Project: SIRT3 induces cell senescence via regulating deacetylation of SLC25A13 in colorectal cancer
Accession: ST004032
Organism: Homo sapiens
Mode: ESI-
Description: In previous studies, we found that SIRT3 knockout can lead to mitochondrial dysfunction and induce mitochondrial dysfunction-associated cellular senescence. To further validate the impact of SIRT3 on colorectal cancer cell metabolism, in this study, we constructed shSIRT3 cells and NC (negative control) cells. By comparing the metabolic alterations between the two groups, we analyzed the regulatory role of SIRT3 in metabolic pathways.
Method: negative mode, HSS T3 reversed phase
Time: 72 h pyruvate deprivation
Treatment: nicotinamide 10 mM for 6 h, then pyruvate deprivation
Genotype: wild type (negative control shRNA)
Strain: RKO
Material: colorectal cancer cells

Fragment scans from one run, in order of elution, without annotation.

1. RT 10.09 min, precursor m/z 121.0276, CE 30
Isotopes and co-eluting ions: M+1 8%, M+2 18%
61.9865 : 1 / 66.0330 : 1 /
67.0282 : 1 / 79.0282 : 2 /
93.0327 : 2 / 94.0280 : 16 /
95.0231 : 1 / 108.0198 : 1 /
121.0276 : 100

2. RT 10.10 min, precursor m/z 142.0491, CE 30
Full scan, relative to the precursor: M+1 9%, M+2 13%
71.0117 : 6 / 75.0069 : 5 /
99.0433 : 10 / 99.0797 : 5 /
115.0281 : 5 / 116.0228 : 5 /
142.0491 : 100

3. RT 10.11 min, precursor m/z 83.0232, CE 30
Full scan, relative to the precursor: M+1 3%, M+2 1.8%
66.9574 : 1 / 83.0232 : 100

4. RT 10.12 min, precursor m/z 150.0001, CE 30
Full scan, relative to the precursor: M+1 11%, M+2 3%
67.0283 : 2 / 83.0233 : 1 /
91.0284 : 1 / 107.0481 : 1 /
108.0185 : 3 / 108.0545 : 2 /
109.0389 : 3 / 123.0181 : 3 /
136.0146 : 3 / 150.0001 : 100

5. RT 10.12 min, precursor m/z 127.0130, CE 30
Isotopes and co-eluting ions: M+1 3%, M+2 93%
66.9313 : 6 / 71.0274 : 9 /
82.0278 : 43 / 84.0435 : 11 /
85.0389 : 29 / 100.0384 : 6 /
127.0129 : 100

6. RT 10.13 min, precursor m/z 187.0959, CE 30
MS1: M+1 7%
59.0121 : 10 / 61.9866 : 6 /
99.9239 : 15 / 107.0483 : 13 /
115.9188 : 6 / 125.0953 : 100 /
126.0989 : 8 / 141.8663 : 25 /
159.8770 : 15 / 187.0958 : 85

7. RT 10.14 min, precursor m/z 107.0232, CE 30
64.0050 : 10 / 64.0175 : 3 /
65.0127 : 100 / 65.9967 : 20 /
66.0160 : 3 / 79.0284 : 2 /
90.0080 : 5 / 107.0235 : 23

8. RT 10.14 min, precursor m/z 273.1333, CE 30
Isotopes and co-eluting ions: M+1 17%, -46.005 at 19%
71.0305 : 21 / 82.0335 : 20 /
96.9580 : 100 / 96.9674 : 24 /
102.0094 : 19 / 196.8066 : 26 /
261.2278 : 23

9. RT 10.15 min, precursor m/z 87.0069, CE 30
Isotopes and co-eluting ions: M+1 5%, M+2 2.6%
56.0071 : 2 / 87.0069 : 100

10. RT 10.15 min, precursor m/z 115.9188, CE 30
65.0127 : 2 / 72.0437 : 2 /
73.0277 : 38 / 74.0228 : 4 /
89.0125 : 3 / 90.0077 : 2 /
99.0069 : 5 / 99.9239 : 60 /
100.9243 : 2 / 115.9188 : 100

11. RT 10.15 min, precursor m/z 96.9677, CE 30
78.9572 : 100 / 96.9678 : 16

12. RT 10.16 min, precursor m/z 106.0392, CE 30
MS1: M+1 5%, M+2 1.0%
64.0048 : 2 / 64.0175 : 11 /
65.0127 : 21 / 65.9967 : 2 /
79.0282 : 1 / 106.0392 : 100

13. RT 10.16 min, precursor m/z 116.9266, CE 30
73.0277 : 11 / 74.0228 : 1 /
90.0082 : 1 / 99.0067 : 1 /
99.9239 : 15 / 100.9240 : 2 /
116.9266 : 100

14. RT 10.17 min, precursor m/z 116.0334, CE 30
71.0483 : 4 / 72.0436 : 2 /
73.0277 : 70 / 74.0228 : 6 /
89.0127 : 6 / 90.0080 : 3 /
99.0069 : 9 / 99.9239 : 100 /
100.9242 : 2 / 116.0334 : 10

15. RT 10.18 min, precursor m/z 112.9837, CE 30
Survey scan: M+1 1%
53.9332 : 2 / 61.0057 : 2 /
68.9940 : 100 / 69.0326 : 8 /
71.0230 : 7 / 72.0073 : 3 /
85.0275 : 9 / 86.0229 : 3 /
97.9293 : 2 / 112.9837 : 7

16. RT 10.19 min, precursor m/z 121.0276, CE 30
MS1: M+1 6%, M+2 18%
61.9865 : 1 / 67.0282 : 1 /
79.0283 : 1 / 93.0326 : 1 /
94.0279 : 16 / 108.0196 : 2 /
121.0276 : 100

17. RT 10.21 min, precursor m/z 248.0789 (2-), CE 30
61.9865 : 3 / 99.9236 : 3 /
112.9836 : 1 / 115.9191 : 1 /
176.9921 : 2 / 184.0000 : 22 /
184.5025 : 8 / 184.9988 : 1 /
191.0074 : 1 / 248.0787 : 100

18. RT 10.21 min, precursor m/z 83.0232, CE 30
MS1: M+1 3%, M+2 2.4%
66.9574 : 1 / 67.9997 : 1 /
83.0232 : 100

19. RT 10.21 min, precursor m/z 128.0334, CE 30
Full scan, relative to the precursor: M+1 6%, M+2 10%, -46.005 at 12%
57.0326 : 1 / 82.0279 : 1 /
85.0276 : 9 / 101.0226 : 3 /
128.0334 : 100

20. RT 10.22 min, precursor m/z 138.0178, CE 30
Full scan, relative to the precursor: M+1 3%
66.0078 : 2 / 68.0122 : 1 /
94.0279 : 2 / 94.0359 : 6 /
96.0551 : 1 / 108.0198 : 30 /
109.0231 : 2 / 110.8938 : 1 /
111.0069 : 1 / 138.0177 : 100

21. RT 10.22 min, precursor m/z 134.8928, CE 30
65.0127 : 3 / 65.9966 : 1 /
66.0080 : 1 / 67.0282 : 1 /
92.0236 : 27 / 93.0267 : 1 /
93.0325 : 1 / 99.9239 : 2 /
106.0392 : 3 / 134.8928 : 100

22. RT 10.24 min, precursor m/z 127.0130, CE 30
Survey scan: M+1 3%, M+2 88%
57.0329 : 6 / 74.9634 : 5 /
82.0279 : 36 / 84.0437 : 9 /
85.0277 : 5 / 85.0387 : 22 /
86.0229 : 13 / 127.0130 : 100

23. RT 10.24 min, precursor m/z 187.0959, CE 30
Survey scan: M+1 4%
59.0120 : 8 / 61.9866 : 8 /
99.9240 : 14 / 107.0483 : 13 /
115.9188 : 7 / 125.0953 : 100 /
126.0988 : 7 / 141.8663 : 22 /
159.8770 : 11 / 187.0956 : 79

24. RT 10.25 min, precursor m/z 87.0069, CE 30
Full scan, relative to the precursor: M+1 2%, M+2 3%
59.0120 : 2 / 69.6393 : 4 /
72.9915 : 2 / 87.0069 : 100

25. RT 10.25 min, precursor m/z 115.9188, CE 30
65.0126 : 1 / 73.0277 : 28 /
74.0229 : 1 / 88.0385 : 1 /
89.0126 : 3 / 98.0229 : 1 /
99.0070 : 3 / 99.9239 : 56 /
100.9241 : 2 / 115.9189 : 100

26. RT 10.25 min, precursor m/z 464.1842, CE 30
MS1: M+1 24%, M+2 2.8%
78.9572 : 31 / 130.0854 : 28 /
140.0098 : 21 / 156.0648 : 100 /
196.0364 : 36 / 229.1331 : 14 /
255.1127 : 21 / 267.2681 : 20 /
268.1655 : 37 / 386.2072 : 74

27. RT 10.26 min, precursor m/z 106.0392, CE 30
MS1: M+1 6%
64.0048 : 2 / 64.0175 : 12 /
65.0127 : 23 / 65.9967 : 3 /
106.0392 : 100

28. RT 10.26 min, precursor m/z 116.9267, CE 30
72.0070 : 1 / 73.0277 : 10 /
74.0226 : 1 / 90.0078 : 1 /
99.0069 : 1 / 99.9239 : 15 /
100.9239 : 2 / 116.9266 : 100

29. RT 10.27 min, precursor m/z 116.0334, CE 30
59.0120 : 2 / 65.0128 : 3 /
73.0277 : 65 / 74.0229 : 5 /
88.0387 : 2 / 89.0126 : 5 /
98.0228 : 3 / 99.0069 : 7 /
99.9239 : 100 / 116.0335 : 8

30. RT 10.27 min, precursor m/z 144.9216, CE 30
81.0328 : 6 / 83.0484 : 100 /
99.0796 : 7 / 101.0590 : 85 /
101.9504 : 5 / 102.0330 : 20 /
102.0545 : 7 / 115.9188 : 46 /
118.0393 : 74 / 119.0233 : 7

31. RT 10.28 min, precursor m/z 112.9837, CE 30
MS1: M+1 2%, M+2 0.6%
58.0279 : 2 / 68.9940 : 100 /
69.0326 : 9 / 71.0115 : 2 /
71.0232 : 4 / 72.0073 : 6 /
84.9887 : 2 / 85.0276 : 9 /
86.0229 : 3 / 112.9837 : 3

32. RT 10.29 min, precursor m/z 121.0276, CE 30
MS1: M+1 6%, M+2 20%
61.9864 : 1 / 65.9967 : 1 /
66.0330 : 1 / 67.0283 : 1 /
79.0283 : 1 / 93.0325 : 1 /
94.0279 : 15 / 108.0198 : 1 /
121.0276 : 100

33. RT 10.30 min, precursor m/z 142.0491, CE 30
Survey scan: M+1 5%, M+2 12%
71.0481 : 5 / 99.0430 : 9 /
114.0541 : 5 / 116.0236 : 9 /
142.0491 : 100

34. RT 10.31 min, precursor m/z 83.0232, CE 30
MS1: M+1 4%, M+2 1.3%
55.9997 : 1 / 66.9574 : 1 /
67.9996 : 1 / 83.0232 : 100

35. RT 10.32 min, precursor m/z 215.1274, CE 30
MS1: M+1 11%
59.0119 : 1 / 122.8920 : 2 /
125.8712 : 2 / 153.1267 : 27 /
154.1300 : 2 / 157.8615 : 2 /
186.8960 : 1 / 197.1167 : 33 /
198.1201 : 3 / 215.1274 : 100

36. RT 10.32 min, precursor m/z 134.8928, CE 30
65.0127 : 2 / 92.0235 : 22 /
92.0489 : 1 / 93.0270 : 1 /
99.9238 : 2 / 106.0393 : 1 /
108.0376 : 1 / 108.0437 : 2 /
109.0387 : 1 / 134.8928 : 100

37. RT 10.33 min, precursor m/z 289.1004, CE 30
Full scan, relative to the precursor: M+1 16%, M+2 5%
71.9895 : 3 / 74.0051 : 100 /
117.0329 : 1 / 128.0523 : 3 /
158.0594 : 2 / 171.0580 : 75 /
172.0613 : 4 / 192.0472 : 59 /
193.0502 : 5 / 289.1007 : 9

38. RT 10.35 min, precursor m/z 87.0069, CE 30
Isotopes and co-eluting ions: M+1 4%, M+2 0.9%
59.0120 : 6 / 62.0939 : 3 /
82.0155 : 2 / 87.0069 : 100

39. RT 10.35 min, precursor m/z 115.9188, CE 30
65.0127 : 1 / 72.0436 : 1 /
73.0277 : 27 / 74.0230 : 1 /
89.0126 : 3 / 90.0077 : 3 /
99.0070 : 4 / 99.9239 : 56 /
100.9241 : 1 / 115.9189 : 100

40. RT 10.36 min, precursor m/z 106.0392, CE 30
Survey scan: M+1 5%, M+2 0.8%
64.0175 : 11 / 65.0127 : 20 /
65.9967 : 2 / 106.0392 : 100

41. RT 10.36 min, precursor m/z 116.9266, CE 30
69.0929 : 1 / 73.0277 : 10 /
74.0228 : 1 / 99.0069 : 1 /
99.9239 : 16 / 100.9239 : 2 /
116.9266 : 100

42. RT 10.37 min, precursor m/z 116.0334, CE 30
59.0119 : 2 / 72.0435 : 2 /
73.0277 : 52 / 74.0228 : 4 /
89.0126 : 5 / 90.0079 : 4 /
99.0070 : 6 / 99.9239 : 100 /
100.9242 : 3 / 116.0322 : 6

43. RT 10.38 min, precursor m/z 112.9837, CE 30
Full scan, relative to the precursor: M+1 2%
68.9939 : 100 / 69.0327 : 9 /
71.0233 : 2 / 72.0070 : 3 /
85.0275 : 10 / 97.9295 : 3 /
112.9838 : 7

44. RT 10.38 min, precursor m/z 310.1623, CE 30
181.1579 : 6 / 183.0099 : 3 /
197.0263 : 2 / 225.1482 : 15 /
226.1521 : 2 / 242.1749 : 75 /
243.1579 : 1 / 243.1787 : 8 /
264.1570 : 100 / 265.1602 : 12

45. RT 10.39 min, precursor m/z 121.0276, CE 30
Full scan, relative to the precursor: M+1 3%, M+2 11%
65.9967 : 1 / 66.0332 : 1 /
67.0282 : 1 / 93.0328 : 1 /
94.0279 : 16 / 108.0198 : 1 /
121.0276 : 100

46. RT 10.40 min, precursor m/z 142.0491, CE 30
82.0731 : 4 / 99.0430 : 7 /
100.0386 : 5 / 114.0542 : 8 /
115.0283 : 7 / 115.0375 : 5 /
116.0237 : 8 / 129.8518 : 4 /
142.0491 : 100

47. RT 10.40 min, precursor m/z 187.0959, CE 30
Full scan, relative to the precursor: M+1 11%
59.0121 : 11 / 97.0641 : 5 /
99.9239 : 13 / 115.9186 : 5 /
125.0953 : 100 / 126.0989 : 6 /
141.8663 : 16 / 159.8766 : 10 /
160.0496 : 5 / 187.0957 : 78

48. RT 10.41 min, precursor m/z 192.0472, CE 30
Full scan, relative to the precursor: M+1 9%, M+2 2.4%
71.9895 : 5 / 74.0052 : 100 /
75.0084 : 1 / 90.9318 : 4 /
117.0329 : 1 / 192.0473 : 4

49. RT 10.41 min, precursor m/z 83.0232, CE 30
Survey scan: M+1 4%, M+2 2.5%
66.9574 : 1 / 67.9999 : 1 /
83.0232 : 100

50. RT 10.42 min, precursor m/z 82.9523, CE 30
55.9999 : 2 / 66.9574 : 4 /
82.9523 : 100

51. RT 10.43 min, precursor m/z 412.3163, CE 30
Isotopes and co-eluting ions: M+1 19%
145.0964 : 57 / 146.1001 : 3 /
158.1280 : 68 / 159.1317 : 3 /
202.1181 : 5 / 226.2163 : 1 /
266.2112 : 7 / 368.3267 : 12 /
369.3301 : 3 / 412.3165 : 100

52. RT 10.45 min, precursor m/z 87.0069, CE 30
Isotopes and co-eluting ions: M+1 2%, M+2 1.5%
54.0284 : 2 / 59.0120 : 8 /
60.0362 : 2 / 87.0069 : 100

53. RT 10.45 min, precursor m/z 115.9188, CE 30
73.0277 : 25 / 74.0228 : 1 /
88.0384 : 1 / 89.0127 : 2 /
90.0081 : 1 / 98.0229 : 1 /
99.0069 : 2 / 99.9239 : 54 /
100.9241 : 1 / 115.9189 : 100

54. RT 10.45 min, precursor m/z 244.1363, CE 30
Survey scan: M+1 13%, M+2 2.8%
61.9866 : 64 / 127.0853 : 6 /
181.1584 : 10 / 182.1611 : 7 /
183.1646 : 33 / 197.9050 : 19 /
226.1716 : 5 / 227.1539 : 100 /
228.1568 : 7 / 244.1367 : 37

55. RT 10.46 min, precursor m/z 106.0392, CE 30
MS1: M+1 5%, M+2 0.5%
64.0049 : 2 / 64.0175 : 11 /
65.0128 : 23 / 65.9967 : 2 /
106.0392 : 100

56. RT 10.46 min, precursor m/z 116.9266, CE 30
59.0121 : 1 / 73.0277 : 10 /
74.0227 : 1 / 99.0069 : 1 /
99.9239 : 15 / 100.9242 : 2 /
116.9267 : 100

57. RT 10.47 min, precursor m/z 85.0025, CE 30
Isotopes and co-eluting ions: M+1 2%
57.9916 : 9 / 68.9544 : 8 /
82.0638 : 2 / 85.0025 : 100

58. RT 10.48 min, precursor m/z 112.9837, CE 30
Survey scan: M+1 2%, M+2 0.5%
57.0327 : 2 / 68.9940 : 100 /
69.0326 : 7 / 71.0120 : 3 /
71.0232 : 4 / 72.0072 : 7 /
85.0275 : 8 / 97.9292 : 3 /
105.9033 : 2 / 112.9835 : 6

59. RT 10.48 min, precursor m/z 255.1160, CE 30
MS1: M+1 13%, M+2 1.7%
114.0542 : 100 / 115.0576 : 4 /
211.1266 : 1 / 219.8440 : 2 /
255.1163 : 13

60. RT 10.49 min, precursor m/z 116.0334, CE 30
72.0438 : 2 / 73.0277 : 54 /
74.0229 : 4 / 88.0385 : 2 /
89.0125 : 2 / 90.0080 : 2 /
99.0068 : 5 / 99.9239 : 100 /
100.9240 : 2 / 116.0333 : 5

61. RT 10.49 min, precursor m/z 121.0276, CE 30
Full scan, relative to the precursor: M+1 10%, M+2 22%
61.9865 : 1 / 65.9965 : 1 /
66.0330 : 1 / 67.0284 : 1 /
79.0283 : 1 / 94.0280 : 16 /
95.0231 : 1 / 108.0196 : 1 /
121.0276 : 100

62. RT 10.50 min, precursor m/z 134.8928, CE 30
65.0126 : 2 / 92.0236 : 19 /
92.0486 : 1 / 93.0268 : 1 /
93.0326 : 1 / 94.0278 : 1 /
99.9238 : 2 / 106.0395 : 2 /
108.0375 : 1 / 134.8928 : 100

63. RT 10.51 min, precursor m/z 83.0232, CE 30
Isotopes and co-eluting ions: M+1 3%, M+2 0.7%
66.9574 : 2 / 67.9997 : 1 /
83.0232 : 100

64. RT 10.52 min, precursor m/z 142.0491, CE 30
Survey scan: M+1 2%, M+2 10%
85.9826 : 5 / 99.0430 : 9 /
115.0277 : 6 / 142.0491 : 100

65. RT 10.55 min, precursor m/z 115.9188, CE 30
72.0436 : 1 / 73.0277 : 25 /
74.0229 : 2 / 89.0127 : 1 /
98.0228 : 1 / 99.0067 : 2 /
99.9239 : 56 / 100.9242 : 1 /
115.9189 : 100

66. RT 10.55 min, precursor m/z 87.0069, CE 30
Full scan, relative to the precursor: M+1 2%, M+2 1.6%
55.4559 : 2 / 58.6997 : 2 /
59.0119 : 2 / 60.1276 : 2 /
68.2948 : 2 / 68.7548 : 12 /
87.0069 : 100

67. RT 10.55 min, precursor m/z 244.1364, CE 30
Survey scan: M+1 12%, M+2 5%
61.9866 : 100 / 63.9608 : 11 /
99.9241 : 16 / 120.8792 : 11 /
197.9051 : 12 / 203.9401 : 12 /
244.1374 : 100

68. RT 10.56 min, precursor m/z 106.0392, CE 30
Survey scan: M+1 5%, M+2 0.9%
64.0049 : 2 / 64.0175 : 12 /
65.0127 : 22 / 65.9967 : 2 /
106.0392 : 100

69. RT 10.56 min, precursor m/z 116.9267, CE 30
73.0277 : 6 / 99.9239 : 15 /
100.9241 : 2 / 116.9266 : 100

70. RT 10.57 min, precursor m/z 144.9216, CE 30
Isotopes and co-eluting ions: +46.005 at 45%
83.0484 : 100 / 99.0798 : 7 /
101.0590 : 97 / 102.0329 : 19 /
102.0542 : 8 / 102.0621 : 6 /
115.9189 : 52 / 118.0392 : 85 /
119.0234 : 6 / 127.0383 : 6

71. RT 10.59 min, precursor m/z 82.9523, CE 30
66.9575 : 4 / 67.9998 : 1 /
82.9523 : 100

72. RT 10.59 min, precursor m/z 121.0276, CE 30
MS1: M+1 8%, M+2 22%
61.9867 : 1 / 66.0332 : 1 /
67.0283 : 1 / 79.0282 : 1 /
94.0280 : 17 / 108.0195 : 2 /
121.0277 : 100

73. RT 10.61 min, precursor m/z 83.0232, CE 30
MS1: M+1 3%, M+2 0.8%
66.9575 : 2 / 69.3986 : 1 /
83.0232 : 100

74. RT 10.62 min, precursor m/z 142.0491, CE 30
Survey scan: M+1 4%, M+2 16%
99.0431 : 17 / 114.0541 : 7 /
115.0280 : 5 / 116.0235 : 9 /
142.0490 : 100

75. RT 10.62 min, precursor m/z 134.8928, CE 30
65.0127 : 2 / 67.0283 : 1 /
92.0236 : 17 / 93.0269 : 1 /
99.9239 : 3 / 106.0390 : 2 /
108.0374 : 1 / 108.0438 : 1 /
134.8929 : 100

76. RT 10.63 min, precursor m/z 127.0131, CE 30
82.0280 : 40 / 84.0436 : 15 /
85.0387 : 10 / 85.8881 : 7 /
86.0229 : 10 / 127.0131 : 100

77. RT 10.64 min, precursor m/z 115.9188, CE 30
65.0126 : 1 / 73.0277 : 19 /
74.0229 : 1 / 88.0387 : 1 /
90.0077 : 1 / 98.0230 : 1 /
99.0068 : 2 / 99.9239 : 47 /
100.9239 : 2 / 115.9189 : 100

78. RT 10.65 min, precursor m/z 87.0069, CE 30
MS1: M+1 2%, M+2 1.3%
54.3653 : 1 / 55.1143 : 2 /
56.6782 : 2 / 58.2495 : 2 /
59.0121 : 4 / 68.3060 : 6 /
68.3099 : 10 / 87.0070 : 100

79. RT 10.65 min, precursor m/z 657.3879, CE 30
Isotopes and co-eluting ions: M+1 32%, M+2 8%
74.0229 : 7 / 128.0335 : 27 /
143.0444 : 40 / 160.0057 : 16 /
179.0446 : 13 / 210.0869 : 13 /
254.0772 : 17 / 272.0878 : 27 /
288.0647 : 9 / 306.0753 : 100

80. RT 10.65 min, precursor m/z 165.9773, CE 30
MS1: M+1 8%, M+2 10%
57.9741 : 1 / 66.0330 : 1 /
116.9265 : 1 / 122.0311 : 1 /
122.0593 : 1 / 124.0386 : 1 /
124.0498 : 1 / 134.0052 : 4 /
165.9773 : 100

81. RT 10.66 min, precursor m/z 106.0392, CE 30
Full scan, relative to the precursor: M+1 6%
64.0049 : 2 / 64.0175 : 10 /
65.0128 : 19 / 65.9967 : 2 /
106.0392 : 100

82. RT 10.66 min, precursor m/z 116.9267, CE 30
73.0277 : 8 / 99.0069 : 1 /
99.9240 : 15 / 100.9242 : 2 /
116.9267 : 100

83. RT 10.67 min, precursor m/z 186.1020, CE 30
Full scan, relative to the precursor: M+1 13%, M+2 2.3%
59.0121 : 2 / 99.9236 : 1 /
121.0500 : 2 / 125.0954 : 24 /
141.1266 : 1 / 145.0753 : 3 /
160.0498 : 1 / 169.0850 : 1 /
170.0706 : 7 / 186.1019 : 100

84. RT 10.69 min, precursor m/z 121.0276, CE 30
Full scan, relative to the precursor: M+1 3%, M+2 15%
65.9968 : 1 / 66.0330 : 1 /
67.0283 : 1 / 79.0282 : 1 /
94.0280 : 17 / 95.0230 : 1 /
108.0198 : 1 / 121.0277 : 100

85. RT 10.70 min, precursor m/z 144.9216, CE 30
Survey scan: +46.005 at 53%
81.0326 : 8 / 83.0484 : 100 /
99.0795 : 16 / 99.9237 : 7 /
100.9318 : 7 / 101.0589 : 93 /
102.0330 : 19 / 115.9190 : 66 /
116.9188 : 7 / 118.0392 : 54

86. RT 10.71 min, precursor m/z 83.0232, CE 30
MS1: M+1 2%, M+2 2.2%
55.9999 : 1 / 66.9574 : 2 /
67.9998 : 1 / 83.0232 : 100

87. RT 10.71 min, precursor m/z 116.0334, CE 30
72.0435 : 1 / 73.0277 : 36 /
74.0228 : 1 / 88.0387 : 1 /
89.0126 : 2 / 90.0079 : 1 /
99.0067 : 3 / 99.9239 : 100 /
100.9239 : 3 / 116.0334 : 5

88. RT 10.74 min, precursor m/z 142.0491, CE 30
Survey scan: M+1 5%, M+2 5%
85.0276 : 3 / 99.0431 : 7 /
114.0545 : 5 / 115.0282 : 7 /
115.0386 : 5 / 116.0235 : 7 /
142.0490 : 100

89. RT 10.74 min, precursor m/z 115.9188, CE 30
72.0434 : 1 / 73.0277 : 18 /
74.0227 : 1 / 88.0386 : 1 /
89.0126 : 1 / 98.0229 : 1 /
99.0071 : 1 / 99.9239 : 52 /
100.9240 : 2 / 115.9189 : 100

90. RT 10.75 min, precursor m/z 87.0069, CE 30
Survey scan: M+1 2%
54.3602 : 2 / 59.0120 : 5 /
68.3085 : 19 / 87.0070 : 100

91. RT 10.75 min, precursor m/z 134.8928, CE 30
65.0127 : 2 / 92.0236 : 22 /
93.0270 : 1 / 93.0324 : 1 /
99.9238 : 2 / 106.0391 : 2 /
108.0438 : 1 / 109.0390 : 1 /
118.0392 : 1 / 134.8928 : 100

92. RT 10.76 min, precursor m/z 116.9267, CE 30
73.0277 : 7 / 99.0068 : 1 /
99.9239 : 15 / 100.9241 : 2 /
116.9267 : 100

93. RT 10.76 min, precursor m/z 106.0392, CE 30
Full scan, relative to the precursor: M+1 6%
64.0049 : 2 / 64.0175 : 11 /
65.0128 : 18 / 65.9967 : 2 /
106.0392 : 100

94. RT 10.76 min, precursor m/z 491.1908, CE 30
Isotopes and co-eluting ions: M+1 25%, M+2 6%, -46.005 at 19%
78.9570 : 1 / 105.0692 : 3 /
149.0590 : 100 / 150.0623 : 6 /
295.2270 : 2 / 295.2632 : 1

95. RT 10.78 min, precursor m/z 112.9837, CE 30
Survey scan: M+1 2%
68.9940 : 100 / 69.0326 : 7 /
71.0120 : 2 / 71.0231 : 3 /
72.0073 : 2 / 84.9891 : 2 /
85.0276 : 9 / 86.0227 : 2 /
97.9293 : 7 / 112.9836 : 7

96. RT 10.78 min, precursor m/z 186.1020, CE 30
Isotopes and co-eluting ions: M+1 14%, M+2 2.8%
59.0119 : 2 / 97.0636 : 2 /
99.9237 : 2 / 114.0542 : 1 /
121.0500 : 3 / 125.0953 : 32 /
145.0750 : 2 / 160.0495 : 2 /
170.0705 : 8 / 186.1018 : 100

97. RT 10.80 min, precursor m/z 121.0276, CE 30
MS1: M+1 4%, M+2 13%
61.9865 : 1 / 66.0330 : 1 /
67.0283 : 1 / 94.0280 : 18 /
108.0199 : 1 / 121.0276 : 100

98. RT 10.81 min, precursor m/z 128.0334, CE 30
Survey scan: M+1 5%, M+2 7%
82.0280 : 2 / 85.0277 : 10 /
86.0226 : 1 / 101.0227 : 4 /
128.0334 : 100

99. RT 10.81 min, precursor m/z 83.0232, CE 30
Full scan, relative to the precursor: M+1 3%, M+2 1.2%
66.9575 : 2 / 83.0232 : 100

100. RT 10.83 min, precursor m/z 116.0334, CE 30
72.0435 : 1 / 73.0277 : 35 /
89.0128 : 1 / 90.0081 : 2 /
98.0230 : 1 / 99.0069 : 4 /
99.9239 : 100 / 100.9241 : 2 /
116.0334 : 5
